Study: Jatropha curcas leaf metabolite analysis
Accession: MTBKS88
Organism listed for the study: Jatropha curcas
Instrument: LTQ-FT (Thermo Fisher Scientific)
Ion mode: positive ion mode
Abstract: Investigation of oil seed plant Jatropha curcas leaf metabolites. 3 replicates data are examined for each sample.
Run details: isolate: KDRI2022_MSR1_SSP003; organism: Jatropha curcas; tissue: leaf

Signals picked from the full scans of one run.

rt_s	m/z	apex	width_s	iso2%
2401	520.322	9.5e3	23	-
2401	304.641	9.5e3	36	-
2401	433.235	4.2e3	25	-
2401	675.236	4.1e3	10	-
2401	909.385	3.2e3	7	-
2401	487.219	3.1e3	17	-
2403	725.318	6.1e3	7	-
2404	649.343	1.2e4	8	-
2404	671.296	4.6e3	8	-
2404	561.828	3.2e3	29	-
2406	539.597	4.3e3	20	-
2406	666.341	4.1e3	8	-
2406	562.821	3.1e3	15	-
2407	816.971	3.6e3	46	-
2409	405.447	4.2e3	11	-
2412	236.184	2.3e4	36	-
2412	1124.650	1.4e4	104	-
2412	349.199	6.3e3	9	-
2412	676.391	5.0e3	17	-
2412	327.216	4.8e3	7	-
2412	843.439	4.0e3	27	-
2414	351.253	1.5e4	7	-
2414	405.196	5.4e3	32	-
2414	623.343	4.1e3	14	-
2414	359.754	3.8e3	57	-
2416	553.278	1.1e4	9	-
2416	513.288	8.6e3	11	-
2416	615.270	7.9e3	11	-
2416	681.346	6.5e3	17	-
2416	548.323	5.0e3	9	-
2416	548.335	4.6e3	7	-
2418	495.296	7.9e3	9	-
2418	304.635	6.8e3	11	-
2418	513.315	5.3e3	9	-
2418	553.310	3.9e3	9	-
2418	612.290	3.2e3	16	-
2420	469.354	2.2e4	11	-
2420	304.641	1.2e4	28	-
2420	380.022	1.2e4	147	-
2420	968.508	7.9e3	10	-
2420	305.136	5.2e3	11	-
2420	600.318	3.8e3	12	-
2420	583.291	3.8e3	14	-
2421	379.039	2.1e4	28	-
2421	236.184	1.9e4	26	-
2421	271.188	1.4e4	21	-
2421	1103.703	5.7e3	9	-
2421	973.463	4.9e3	12	-
2421	818.413	4.3e3	35	-
2421	541.275	3.2e3	22	-
2421	821.893	3.2e3	16	-
2423	536.335	1.9e4	10	-
2423	304.645	3.6e3	7	-
2427	311.001	5.5e3	10	-
2428	309.004	5.3e3	17	-
2428	208.039	3.5e3	24	-
2430	249.206	5.3e3	14	-
2430	666.370	4.3e3	7	-
2432	381.036	8.5e3	32	-
2432	513.306	7.4e3	10	-
2432	382.029	5.2e3	20	-
2432	553.930	4.3e3	35	-
2432	815.993	3.6e3	9	-
2432	266.233	3.3e3	32	-
2433	304.634	6.1e3	17	-
2433	305.136	4.4e3	24	-
2433	551.352	3.0e3	49	-
2435	359.755	3.6e3	14	-
2435	593.268	3.0e3	24	-
2437	405.447	4.3e3	29	-
2438	271.188	1.3e4	15	-
2438	249.206	6.6e3	17	-
2438	693.347	4.3e3	14	-
2441	569.272	2.2e4	10	-
2441	631.264	9.4e3	12	-
2441	637.281	8.3e3	10	-
2441	1155.587	5.8e3	10	-
2441	282.169	5.6e3	9	-
2441	282.167	3.8e3	6	-
2443	304.641	1.1e4	14	-
2443	564.349	1.0e4	9	-
2443	569.284	6.5e3	12	-
2443	511.273	3.7e3	10	-
2443	529.282	3.3e3	13	-
2447	541.281	9.5e3	13	-
2447	553.596	7.3e3	20	-
2447	692.386	6.8e3	13	-
2447	311.001	6.4e3	24	-
2447	309.004	6.4e3	15	-
2447	540.605	4.1e3	16	-
2447	1109.665	3.9e3	20	-
2447	743.033	3.4e3	32	-
2447	579.270	3.3e3	21	-
2449	551.283	1.7e4	10	-
2449	697.341	4.6e3	20	-
2450	271.188	1.3e4	36	-
2452	236.184	1.8e4	35	-
2452	249.206	5.3e3	45	-
2452	305.145	3.8e3	18	-
2454	379.039	2.0e4	17	-
2454	561.327	9.0e3	10	-
2454	470.357	8.4e3	30	-
2454	583.286	6.9e3	10	-
2455	583.300	5.7e3	13	-
2455	552.309	5.1e3	10	-
2455	578.331	5.0e3	8	-
2455	539.589	3.5e3	8	-
2457	309.004	6.7e3	12	-
2457	359.747	3.4e3	49	-
2457	552.322	3.2e3	9	-
2457	1126.606	3.0e3	34	-
2458	365.194	6.5e3	9	-
2458	405.208	5.5e3	35	-
2458	920.523	3.7e3	14	-
2458	925.478	3.7e3	17	-
2460	304.641	8.8e3	33	-
2460	570.325	5.2e3	60	-
2460	1147.757	2.9e3	10	-
2462	539.549	3.1e3	21	-
2464	235.183	1.2e4	7	-
2466	534.319	3.1e3	12	-
2469	381.036	7.9e3	14	-
2469	304.634	6.7e3	10	-
2469	311.001	5.7e3	20	-
2469	812.421	4.8e3	31	-
2469	704.386	4.5e3	8	-
2471	305.142	5.8e3	58	-
2471	208.039	3.9e3	41	-
2471	539.601	3.1e3	12	-
2471	539.558	3.0e3	15	-
2472	311.995	1.4e4	8	-
2472	405.459	4.9e3	22	-
2472	942.476	3.8e3	13	-
2472	818.916	3.3e3	39	-
2472	815.993	2.9e3	22	-
2474	668.386	5.4e3	12	-
2476	561.840	8.1e3	97	-
2476	673.341	4.3e3	10	-
2477	379.039	1.8e4	15	-
2477	311.995	1.7e4	45	-
2477	936.518	1.2e4	12	-
2477	541.281	9.5e3	15	-
2477	304.642	9.4e3	10	-
2477	941.474	8.6e3	19	-
2477	470.357	7.2e3	25	-
2477	304.634	6.8e3	10	-
2477	309.004	6.3e3	20	-
2477	405.196	5.6e3	41	-
2477	551.352	4.0e3	17	-
2477	818.414	3.9e3	15	-
2477	608.275	3.8e3	17	-
2477	821.362	2.9e3	40	-
2479	610.275	1.5e4	258	-
2479	553.596	8.1e3	22	-
2479	305.136	6.1e3	25	-
2479	811.904	5.7e3	37	-
2479	304.645	3.9e3	8	-
2479	626.279	3.5e3	35	-
2481	271.189	9.0e3	7	-
2481	405.208	5.4e3	32	-
2482	541.616	3.9e3	12	-
2484	305.143	3.8e3	8	-
2487	379.039	1.7e4	12	-
2491	570.827	4.0e3	29	-
2492	1118.694	3.9e3	12	-
2492	266.233	3.6e3	32	-
2496	365.230	1.0e4	9	-
2496	774.465	1.0e4	10	-
2496	779.420	9.1e3	8	-
2496	541.282	8.6e3	27	-
2496	957.469	8.4e3	10	-
2496	952.513	6.5e3	17	-
2496	311.001	5.6e3	12	-
2496	235.174	4.1e3	22	-
2498	540.947	2.0e4	79	-
2498	561.840	7.9e3	27	-
2498	304.641	7.9e3	23	-
2498	304.634	6.7e3	29	-
2498	305.142	5.3e3	42	-
2498	305.135	5.2e3	12	-
2498	405.196	5.1e3	26	-
2498	405.459	4.9e3	29	-
2498	382.029	4.4e3	12	-
2498	612.290	3.8e3	7	-
2498	1041.562	3.6e3	10	-
2499	249.206	3.6e3	23	-
2499	1036.607	3.1e3	12	-
2503	236.184	1.4e4	5	-
2503	271.188	1.2e4	31	-
2503	626.279	3.1e3	38	-
2506	520.340	5.9e3	27	-
2506	546.319	5.5e3	11	-
2510	365.230	6.1e3	9	-
2510	305.136	4.5e3	57	-
2512	405.208	4.3e3	14	-
2512	818.414	3.0e3	29	-
2513	309.004	5.9e3	12	-
2515	635.297	3.7e3	12	-
2517	379.039	1.5e4	11	-
2517	553.596	6.7e3	9	-
2517	405.196	4.5e3	9	-
2517	593.288	3.4e3	57	-
2517	609.304	3.2e3	28	-
2518	304.641	7.8e3	26	-
2518	405.459	4.2e3	31	-
2518	1147.758	3.2e3	32	-
2520	790.460	2.1e4	14	-
2520	795.415	1.8e4	14	-
2520	790.445	5.2e3	8	-
2520	593.252	5.1e3	84	-
2520	790.418	3.8e3	12	-
2522	497.310	1.3e4	9	-
2522	795.400	4.1e3	12	-
2522	795.373	3.4e3	15	-
2525	236.184	1.7e4	39	-
2525	347.203	1.7e4	9	-
2525	233.115	7.0e3	13	-
2525	358.161	6.9e3	12	-
2525	767.305	4.0e3	11	-
2525	594.270	3.0e3	29	-
2527	347.192	2.3e4	9	-
2527	347.201	2.0e4	14	-
2527	349.677	1.6e4	12	-
2527	1285.649	1.3e4	9	-
2527	347.197	1.3e4	9	-
2527	349.675	1.2e4	12	-
2527	338.688	1.1e4	14	-
2527	715.331	9.9e3	9	-
2527	353.260	9.2e3	9	-
2527	829.316	9.0e3	9	-
2527	338.679	8.7e3	12	-
2527	349.664	8.0e3	9	-
2527	358.156	7.4e3	9	-
2527	1149.102	6.7e3	9	-
2527	347.186	6.5e3	12	-
2527	761.289	6.5e3	9	-
2527	497.294	6.5e3	9	-
2527	583.291	6.0e3	12	-
2527	835.332	5.6e3	12	-
2527	844.459	5.2e3	24	-
2527	347.189	5.1e3	12	-
2527	349.667	4.7e3	12	-
2527	767.331	4.0e3	11	-
2527	338.692	3.3e3	9	-
2529	594.280	1.7e4	92	-
2529	349.679	1.3e4	11	-
2529	233.116	4.4e3	9	-
2532	405.208	4.7e3	18	-
2534	304.634	6.3e3	28	-
2534	821.894	4.3e3	26	-
2540	309.206	4.9e3	7	-
2541	469.354	2.0e4	60	-
2541	806.455	1.9e4	9	-
2541	379.039	1.8e4	22	-
2541	363.214	1.1e4	7	-
2541	311.001	7.1e3	22	-
2541	806.440	3.8e3	9	-
2541	806.411	3.7e3	7	-
2543	811.405	1.6e4	29	-
2543	491.301	6.1e3	9	-
2543	405.208	5.7e3	9	-
2543	405.447	4.9e3	33	-
2545	541.282	6.2e3	29	-
2547	405.196	5.4e3	93	-
2550	1119.727	1.7e4	29	-
2550	843.455	1.6e4	17	-
2550	379.039	1.3e4	13	-
2550	812.562	1.2e4	10	-
2550	767.435	1.0e4	8	-
2550	805.460	1.0e4	10	-
2550	1001.677	8.1e3	10	-
2550	562.342	7.6e3	102	-
2550	384.250	6.7e3	6	-
2550	383.734	6.2e3	6	-
2550	383.738	6.1e3	13	-
2550	1375.776	5.2e3	8	-
2550	311.988	5.0e3	86	-
2550	761.328	4.9e3	17	-
2550	403.218	4.8e3	11	-
2550	812.547	4.7e3	8	-
2550	266.233	4.7e3	17	-
2550	1142.534	4.3e3	6	-
2550	805.444	4.3e3	6	-
2550	312.998	3.5e3	34	-
2550	641.270	3.5e3	13	-
2551	394.732	2.0e4	11	-
2551	403.229	1.8e4	11	-
2551	487.290	1.7e4	10	-
2551	784.489	1.5e4	10	-
2551	383.752	1.5e4	11	-
2551	857.474	1.4e4	11	-
2551	383.748	1.4e4	10	-
2551	784.516	1.3e4	10	-
2551	394.740	1.1e4	11	-
2551	851.457	1.1e4	8	-
2551	383.757	8.5e3	11	-
2551	395.241	7.7e3	11	-
2551	263.157	7.6e3	8	-
2551	384.242	7.5e3	8	-
2551	252.158	3.5e3	8	-
2553	394.743	1.7e4	11	-
2553	789.508	1.6e4	11	-
2553	694.369	1.6e4	10	-
2553	699.324	1.5e4	12	-
2553	325.237	1.2e4	6	-
2553	694.389	1.1e4	10	-
2553	254.636	7.3e3	10	-
2553	515.322	6.3e3	10	-
2553	789.415	4.6e3	10	-
2553	394.725	4.1e3	10	-
2553	394.748	4.1e3	10	-
2553	626.279	3.4e3	20	-
2553	403.225	3.1e3	15	-
2553	349.670	2.9e3	12	-
2555	469.280	2.2e4	10	-
2555	504.300	2.0e4	10	-
2555	995.556	1.3e4	7	-
2555	571.243	1.1e4	12	-
2555	1095.566	8.4e3	10	-
2555	1054.060	6.8e3	8	-
2555	325.230	4.4e3	5	-
2555	694.419	4.0e3	8	-
2555	254.632	3.5e3	10	-
2555	699.376	3.4e3	10	-
2556	509.266	1.7e4	12	-
2556	307.994	1.6e4	141	-
2556	577.260	9.2e3	12	-
2556	561.840	8.2e3	82	-
2556	252.159	5.6e3	10	-
2556	405.208	5.0e3	13	-
2556	405.447	4.6e3	22	-
2556	252.154	4.3e3	10	-
2556	843.407	3.7e3	24	-
2556	405.454	3.1e3	30	-
2558	670.402	4.6e3	14	-
2562	541.282	1.2e4	24	-
2562	304.641	9.2e3	41	-
2562	272.191	8.8e3	9	-
2562	553.596	4.4e3	55	-
2562	818.915	4.0e3	20	-
2562	405.698	3.4e3	22	-
2562	562.844	3.1e3	97	-
2564	379.039	1.6e4	17	57
2564	405.207	6.4e3	10	-
2564	812.423	4.3e3	30	-
2564	635.297	3.2e3	15	-
2564	551.352	2.9e3	15	-
2565	266.233	9.1e3	14	-
2565	250.209	4.2e3	10	-
2565	821.893	3.1e3	19	-
2565	272.186	3.1e3	16	-
2567	541.616	3.1e3	10	-
2568	249.204	6.8e3	18	-
2568	305.135	4.9e3	11	-
2568	811.901	3.6e3	24	-
2570	271.183	2.1e4	17	-
2570	271.186	1.1e4	17	-
2570	249.202	7.6e3	18	-
2570	505.361	3.8e3	10	-
2572	381.036	6.1e3	36	-
2573	509.272	1.5e4	12	-
2573	504.317	1.3e4	8	-
2573	311.001	4.7e3	10	-
2573	487.291	3.2e3	11	-
2575	379.209	1.1e4	9	-
2575	357.227	7.2e3	7	-
2575	405.459	4.0e3	17	-
2580	249.207	7.8e3	22	-
2580	325.201	6.9e3	9	-
2582	236.185	9.7e3	14	-
2584	305.144	3.3e3	11	-
2585	551.352	3.2e3	96	-
2587	405.208	4.5e3	31	-
2589	305.136	4.6e3	114	-
2591	498.260	8.5e3	12	-
2591	476.262	6.4e3	10	-
2591	311.001	5.2e3	38	-
2596	379.039	1.5e4	24	-
2596	304.641	6.8e3	21	-
2596	304.634	5.9e3	26	-
2596	553.262	4.7e3	17	-
2596	405.447	4.1e3	92	-
2597	469.354	1.2e4	37	-
2597	561.840	7.9e3	56	-
2597	309.004	5.8e3	19	-
2597	608.274	4.0e3	9	-
2597	405.459	3.6e3	21	-
2597	816.987	3.5e3	49	-
2597	382.029	3.4e3	24	-
2597	812.423	3.3e3	23	-
2599	635.297	2.9e3	17	-
2603	304.642	6.5e3	28	-
2603	811.904	3.7e3	45	-
2603	759.473	3.0e3	11	-
2604	271.189	1.3e4	14	-
2604	333.204	6.4e3	11	-
2608	774.450	4.7e3	17	-
2610	529.277	1.6e4	11	-
2610	489.285	7.3e3	9	-
2610	524.322	4.9e3	11	-
